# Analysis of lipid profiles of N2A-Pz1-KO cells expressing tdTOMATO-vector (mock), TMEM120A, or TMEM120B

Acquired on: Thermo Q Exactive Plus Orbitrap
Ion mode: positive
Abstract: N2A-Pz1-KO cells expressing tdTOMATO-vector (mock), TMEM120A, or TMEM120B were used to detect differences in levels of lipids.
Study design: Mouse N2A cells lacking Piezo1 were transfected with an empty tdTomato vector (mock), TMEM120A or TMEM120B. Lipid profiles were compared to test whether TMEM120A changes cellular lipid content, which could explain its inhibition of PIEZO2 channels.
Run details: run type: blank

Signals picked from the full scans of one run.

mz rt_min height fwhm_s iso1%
526.314 9.55 1.5e4 10 -
561.916 9.55 1.3e4 11 -
420.404 9.56 5.8e4 21 -
432.310 9.56 2.7e4 12 -
313.237 9.56 1.6e4 7 -
616.444 9.56 1.5e4 9 87
373.210 9.56 1.4e4 10 -
307.303 9.57 3.2e4 19 -
428.373 9.57 1.6e4 21 -
389.135 9.57 1.3e4 8 -
400.378 9.58 3.7e4 26 -
364.342 9.58 3.6e4 15 -
433.331 9.58 2.0e4 24 -
313.235 9.58 1.6e4 10 -
599.941 9.58 1.4e4 7 -
593.905 9.59 2.6e4 7 -
421.408 9.60 2.0e4 16 -
510.400 9.60 1.7e4 13 -
600.468 9.60 1.4e4 14 -
804.603 9.61 2.6e4 11 -
312.259 9.61 1.6e4 15 -
491.292 9.61 1.6e4 10 -
393.128 9.61 1.5e4 9 -
606.387 9.61 1.5e4 8 -
334.331 9.62 3.3e4 24 -
592.372 9.62 2.1e4 12 -
320.243 9.62 1.6e4 30 -
444.331 9.63 2.0e4 13 -
572.418 9.63 1.9e4 12 63
372.274 9.63 1.3e4 7 -
505.267 9.64 4.8e4 11 -
760.577 9.64 3.3e4 11 -
392.227 9.64 1.5e4 23 -
494.234 9.64 1.3e4 12 -
436.261 9.65 4.8e4 11 31
376.378 9.65 2.2e4 23 -
550.908 9.65 2.0e4 6 -
619.387 9.65 1.6e4 4 -
353.324 9.66 4.5e4 11 -
430.316 9.66 2.5e4 12 -
